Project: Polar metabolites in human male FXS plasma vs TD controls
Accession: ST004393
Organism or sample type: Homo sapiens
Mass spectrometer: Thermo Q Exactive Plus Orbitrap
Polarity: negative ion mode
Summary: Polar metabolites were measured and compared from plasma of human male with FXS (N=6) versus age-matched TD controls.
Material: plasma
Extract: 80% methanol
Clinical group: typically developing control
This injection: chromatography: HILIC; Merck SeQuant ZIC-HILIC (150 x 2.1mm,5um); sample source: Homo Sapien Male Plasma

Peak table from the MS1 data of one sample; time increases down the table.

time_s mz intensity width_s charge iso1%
387 142.040 1.2e5 7 - -
387 172.949 9.8e4 24 - -
387 172.965 8.8e4 6 - -
387 104.024 7.9e4 6 - -
387 302.037 7.3e4 11 - -
387 312.019 6.9e4 13 - -
387 137.071 6.4e4 7 - -
387 313.931 1.1e5 27 - -
388 290.037 6.9e5 15 - -
388 121.087 3.4e5 14 - -
388 188.057 2.2e5 21 - -
388 243.100 1.5e5 9 - -
388 169.051 1.4e5 7 - -
388 203.057 1.3e5 9 - -
388 158.035 1.3e5 7 - -
388 175.072 1.1e5 11 - -
388 215.093 1.0e5 24 - -
388 151.061 1.0e5 7 - -
388 170.046 1.0e5 6 - -
388 136.014 9.1e4 6 - -
388 121.003 7.2e4 6 - -
388 123.030 7.1e4 6 - -
389 194.905 4.7e5 106 - -
389 255.132 1.1e5 13 - -
389 132.065 8.7e4 17 - -
389 291.037 8.3e4 10 - -
389 220.101 7.5e4 10 - -
391 288.909 1.6e5 27 - -
391 371.868 7.4e4 54 - -
392 194.939 3.3e5 46 - -
392 144.066 1.7e5 27 - -
392 209.066 1.3e5 16 - -
392 134.972 1.2e5 21 - -
392 175.953 9.9e4 10 - -
392 140.985 8.0e4 16 - -
392 124.990 7.3e4 9 - -
392 211.028 7.1e4 13 - -
392 289.063 6.5e4 16 - -
394 364.889 8.3e4 27 - -
394 156.066 7.1e4 9 - -
394 235.953 7.1e4 6 - -
395 312.899 1.3e5 31 - -
397 216.033 3.3e5 13 - -
397 135.066 1.7e5 10 - -
397 142.040 1.3e5 24 - -
397 188.093 9.0e4 11 - -
397 137.071 8.6e4 6 - -
397 165.066 7.6e4 13 - -
398 139.006 2.8e5 94 - -
398 94.983 1.3e5 9 - -
398 309.007 3.4e5 17 - -
400 115.058 7.7e5 6 - -
400 311.004 1.9e5 17 1 26
400 137.023 8.6e4 14 - -
400 217.108 8.1e4 7 - -
400 172.969 6.8e4 11 - -
400 251.101 6.5e4 6 - -
401 133.051 7.2e5 10 - -
401 199.062 1.2e5 14 - -
401 155.035 1.2e5 17 - -
401 182.046 1.1e5 7 - -
401 176.082 1.1e5 19 - -
401 94.040 1.0e5 7 - -
401 122.071 1.0e5 19 - -
401 178.072 9.6e4 39 - -
401 212.057 8.9e4 10 - -
401 95.060 8.3e4 9 - -
401 149.035 8.2e4 13 - -
401 147.055 8.0e4 17 - -
401 138.022 7.8e4 10 - -
401 97.003 7.6e4 6 - -
401 123.030 7.2e4 9 - -
401 172.051 6.8e4 10 - -
401 288.022 3.2e5 11 - -
402 128.009 9.3e4 14 - -
402 145.061 8.9e4 27 - -
402 134.017 8.1e4 16 - -
402 78.973 7.7e4 37 - -
402 212.023 7.5e4 9 - -
404 119.072 2.6e5 13 - -
404 200.023 1.0e5 14 - -
405 131.035 7.2e5 7 - -
405 187.108 2.6e5 11 - -
405 150.022 2.2e5 24 - -
405 94.003 2.1e5 21 - -
405 116.059 8.0e4 9 - -
405 421.021 7.9e4 14 - -
405 435.175 9.3e4 16 - -
407 120.065 4.9e5 80 - -
407 133.051 4.9e5 6 - -
407 202.048 2.9e5 17 - -
407 406.903 2.7e5 84 1 22
407 163.039 1.6e5 17 - -
407 76.003 1.6e5 21 - -
407 135.019 1.1e5 30 - -
407 176.046 1.0e5 14 - -
407 242.041 8.8e4 19 - -
407 169.074 8.7e4 11 - -
407 96.044 8.3e4 6 - -
407 150.055 7.9e4 17 - -
407 522.183 7.0e4 13 - -
407 323.988 6.7e4 19 - -
407 371.134 3.1e5 13 1 19
407 420.021 2.7e5 14 - -
407 359.145 2.0e5 12 1 13
407 402.010 1.3e5 15 1 20
408 186.086 6.0e5 14 - -
408 177.040 4.8e5 20 - -
408 383.123 3.8e5 10 1 24
408 94.976 1.9e5 20 - -
408 391.155 1.7e5 15 1 29
408 366.053 1.1e5 23 - -
408 119.049 1.1e5 9 - -
408 360.052 9.9e4 14 - -
408 229.072 9.3e4 50 - -
408 109.028 9.0e4 41 - -
408 235.953 9.0e4 23 - -
408 324.073 7.9e4 14 - -
409 151.060 4.9e5 14 - -
409 140.071 2.3e5 103 - -
409 432.009 1.8e5 14 1 21
409 413.999 1.5e5 18 1 19
409 163.985 1.5e5 17 - -
409 150.048 1.1e5 14 - -
409 74.992 9.8e4 10 - -
409 95.009 7.5e4 57 - -
409 379.166 7.1e4 19 1 18
410 510.194 8.6e4 14 1 26
411 165.039 4.0e5 19 - -
411 154.061 1.7e5 59 - -
411 158.035 1.2e5 23 - -
411 140.045 1.1e5 26 - -
411 98.035 1.1e5 19 - -
411 104.024 9.7e4 13 - -
411 89.036 8.4e4 28 - -
411 121.003 8.3e4 21 - -
411 93.045 7.7e4 7 - -
411 484.880 7.3e4 50 - -
412 149.035 9.4e4 19 - -
414 155.946 6.4e5 80 - -
414 174.961 2.9e5 73 - -
414 154.050 7.5e4 13 - -
415 133.051 7.1e5 7 - -
415 114.018 2.9e5 28 - -
415 293.891 2.6e5 49 - -
415 147.030 1.3e5 16 - -
415 141.066 1.2e5 16 - -
415 110.043 1.2e5 23 - -
415 195.905 8.3e4 24 - -
415 134.972 7.9e4 17 - -
415 175.953 7.9e4 13 - -
415 94.974 6.6e4 7 - -
415 96.044 6.6e4 9 - -
417 233.924 5.6e5 77 - -
417 156.943 4.3e5 74 - -
417 234.921 3.4e5 76 - -
417 370.869 2.7e5 20 - -
418 311.902 2.0e5 13 1 6
418 294.888 1.9e5 17 - -
418 269.063 1.4e5 14 - -
418 96.968 8.6e4 16 - -
418 165.066 8.4e4 17 - -
418 277.086 8.0e4 7 - -
418 168.049 6.8e4 16 - -
419 156.951 1.1e5 59 - -
421 132.029 6.8e5 13 - -
421 137.986 1.3e5 41 - -
422 165.018 1.5e5 61 - -
422 217.083 9.7e4 23 - -
424 166.012 7.1e5 18 - -
424 141.018 4.1e5 41 - -
424 386.973 1.5e5 13 1 13
424 107.037 1.3e5 7 - -
424 151.039 1.2e5 121 - -
424 118.003 9.6e4 46 - -
424 176.046 9.5e4 14 - -
424 188.093 9.2e4 24 - -
424 217.072 8.8e4 10 - -
424 187.097 7.9e4 17 - -
424 180.077 7.8e4 20 - -
424 147.055 7.3e4 6 - -
425 133.051 6.5e5 10 - -
425 167.012 2.8e5 14 - -
425 211.073 1.8e5 16 - -
425 167.009 1.4e5 7 - -
425 94.003 1.2e5 7 - -
425 226.073 1.2e5 10 - -
425 215.093 1.1e5 7 - -
425 166.951 1.0e5 6 - -
425 153.066 8.8e4 14 - -
425 147.030 8.2e4 9 - -
425 172.070 8.1e4 6 - -
425 278.070 7.5e4 9 - -
427 115.002 5.5e5 127 - -
427 303.058 3.5e5 10 - -
427 222.098 2.0e5 11 - -
427 171.077 1.2e5 13 - -
427 334.992 1.2e5 10 - -
427 167.005 1.1e5 17 - -
427 144.029 8.6e4 16 - -
427 154.086 7.9e4 7 - -
427 340.986 7.0e4 6 - -
427 239.003 2.3e5 7 - -
428 182.031 8.1e5 11 - -
428 167.027 3.8e5 13 - -
428 139.025 2.0e5 11 - -
428 287.052 1.2e5 12 - -
428 308.995 8.7e4 10 - -
428 238.007 7.0e4 9 - -
428 152.034 6.6e4 9 - -
428 316.981 1.1e5 10 1 12
428 297.022 7.1e4 9 - -
429 189.002 5.1e5 16 - -
429 181.000 4.8e5 14 - -
429 120.065 4.4e5 24 - -
429 165.005 4.1e5 14 - -
429 183.015 3.0e5 13 - -
429 199.010 1.8e5 9 - -
429 127.039 1.2e5 37 - -
429 126.027 9.0e4 86 - -
429 191.019 8.9e4 17 - -
429 323.099 8.1e4 57 - -
431 173.092 1.5e5 16 - -
431 479.197 1.1e5 9 1 29
431 493.213 8.6e4 10 1 26
431 222.978 7.6e4 10 - -
432 108.019 5.7e5 7 - -
432 124.014 3.4e5 16 - -
432 133.040 2.9e5 16 - -
432 97.039 2.5e5 7 - -
432 94.003 2.4e5 6 - -
432 122.024 1.7e5 387 - -
432 112.998 1.7e5 14 - -
432 115.014 1.6e5 6 - -
432 98.035 1.4e5 6 - -
432 97.003 1.4e5 13 - -
434 186.078 7.7e5 16 - -
434 124.050 6.5e5 7 - -
434 175.061 6.4e5 16 - -
434 147.067 5.9e5 33 - -
434 107.024 5.7e5 9 - -
434 172.062 5.2e5 6 - -
434 146.071 4.5e5 7 - -
434 144.056 4.3e5 16 - -
434 202.073 4.2e5 10 - -
434 173.046 4.1e5 16 - -
434 187.062 4.0e5 16 - -
434 177.077 3.8e5 16 - -
434 146.035 3.6e5 16 - -
434 119.024 3.1e5 16 - -
434 116.024 2.9e5 16 - -
434 213.089 2.7e5 43 - -
434 134.071 2.6e5 6 - -
434 89.013 2.4e5 4 - -
434 164.046 2.4e5 16 - -
434 196.062 2.2e5 6 - -
434 201.077 2.2e5 16 - -
434 120.019 2.1e5 14 - -
434 183.067 2.1e5 37 - -
434 156.056 2.1e5 7 - -
434 188.057 2.0e5 14 - -
434 119.060 2.0e5 16 - -
434 139.050 2.0e5 16 - -
434 212.094 1.9e5 41 - -
434 174.066 1.8e5 43 - -
434 165.077 1.7e5 7 - -
434 162.078 1.7e5 7 - -
434 166.951 1.5e5 18 - -
434 169.051 1.5e5 14 - -
434 229.084 1.4e5 5 - -
434 204.088 1.4e5 6 - -
434 158.035 1.4e5 14 - -
434 142.040 1.3e5 9 - -
434 104.024 1.2e5 6 - -
434 410.837 1.1e5 17 - -
434 213.077 1.0e5 43 - -
434 162.030 1.0e5 9 - -
434 100.003 9.5e4 10 - -
434 182.046 8.9e4 7 - -
434 227.068 8.2e4 4 - -
434 228.995 8.1e4 16 - -
434 84.019 7.5e4 6 - -
434 165.066 6.7e4 6 - -
434 379.013 6.7e4 13 - -
434 245.114 6.5e4 10 - -
434 547.042 1.5e5 10 1 25
435 330.862 5.4e5 18 1 13
435 256.879 1.0e5 16 - -
435 117.054 6.8e4 16 - -
437 142.916 4.3e5 11 - -
437 140.918 3.1e5 14 - -
437 253.884 1.4e5 17 - -
437 167.034 1.2e5 9 - -
437 408.839 1.1e5 13 - -
437 176.817 8.2e4 10 - -
437 146.045 8.0e4 33 - -
437 95.012 7.9e4 37 - -
437 297.823 7.4e4 6 - -
437 257.819 4.1e5 5 - -
437 255.822 3.7e5 5 - -
437 259.816 9.7e4 6 - -
438 102.055 7.9e5 14 - -
438 74.992 1.2e5 26 - -
438 270.927 7.9e4 10 - -
439 133.051 6.6e5 7 - -
439 219.778 3.6e5 10 - -
439 266.724 1.9e5 7 - -
439 224.979 1.7e5 7 - -
439 108.055 1.6e5 6 - -
439 170.824 1.5e5 6 - -
439 178.814 1.2e5 11 - -
439 135.066 1.2e5 6 - -
439 167.057 1.1e5 6 - -
439 268.929 8.7e4 9 - -
439 135.019 8.3e4 6 - -
439 297.990 8.2e4 14 - -
439 188.093 6.5e4 6 - -
440 300.685 5.8e5 6 - -
441 294.991 7.9e5 13 - -
441 222.773 2.3e5 10 - -
441 152.045 1.7e5 4 - -
441 226.976 8.4e4 6 - -
441 248.060 7.9e4 4 - -
442 298.987 2.6e5 14 1 8
442 289.996 6.7e4 13 - -
442 296.988 4.2e5 13 - -
444 131.034 7.8e5 7 - -
444 175.827 6.4e5 11 - -
444 132.867 6.1e5 11 - -
444 178.822 3.1e5 13 - -
444 258.982 2.9e5 4 - -
444 136.891 2.7e5 24 - -
444 130.956 1.2e5 14 - -
444 178.826 1.0e5 13 - -
444 219.088 9.4e4 9 - -
444 97.181 7.3e4 7 - -
444 295.995 6.7e4 14 - -
445 75.007 7.9e5 6 - -
445 124.014 2.6e5 11 - -
445 260.980 2.1e5 7 - -
445 255.882 2.0e5 7 - -
445 191.056 1.9e5 27 - -
445 140.034 1.1e5 6 - -
445 143.070 7.8e4 6 - -
445 271.057 7.7e4 16 - -
445 328.169 1.2e5 18 1 20
446 94.924 8.2e5 7 - -
446 182.824 5.6e5 9 - -
446 180.826 3.5e5 9 - -
446 184.822 3.4e5 9 - -
446 228.089 2.4e5 3 - -
446 188.057 2.2e5 6 - -
446 200.093 1.9e5 6 - -
446 173.008 1.4e5 9 - -
446 177.040 1.4e5 13 - -
446 255.060 1.3e5 12 - -
446 217.072 1.2e5 11 - -
446 244.084 1.0e5 11 - -
446 259.095 8.4e4 4 - -
446 231.088 8.4e4 4 - -
446 376.866 7.9e4 9 - -
446 271.095 6.5e4 4 - -
446 273.110 6.5e4 4 - -
448 136.876 6.3e5 7 - -
448 189.087 5.4e5 10 - -
448 146.866 3.6e5 7 - -
448 212.928 2.6e5 13 - -
448 255.047 1.9e5 16 - -
448 174.954 1.8e5 13 - -
448 147.029 1.1e5 9 - -
448 234.929 1.0e5 10 - -
448 262.001 6.8e4 6 - -
448 289.070 6.6e4 7 - -
449 98.966 8.1e5 16 - -
449 220.048 6.5e5 11 - -
449 163.839 6.1e5 14 - -
449 138.874 5.8e5 10 - -
449 129.018 3.8e5 10 - -
449 157.036 2.2e5 10 - -
449 140.871 2.1e5 11 - -
449 145.061 1.9e5 16 - -
449 207.067 1.9e5 10 - -
449 180.059 1.4e5 16 - -
449 260.918 1.3e5 7 - -
449 201.124 1.3e5 10 - -
449 152.883 1.1e5 17 - -
449 78.958 1.0e5 9 - -
449 269.901 6.9e4 9 - -
450 332.916 4.4e5 10 1 24
450 257.925 2.9e5 7 - -
450 268.901 2.6e5 9 - -
450 248.054 2.2e5 11 - -
450 370.869 1.9e5 7 1 28
450 362.027 1.5e5 11 - -
450 286.046 1.4e5 5 - -
450 277.931 1.2e5 10 - -
450 364.023 9.2e4 11 - -
450 252.941 7.2e4 9 - -
451 276.932 7.9e5 9 - -
451 336.899 5.8e5 10 1 29
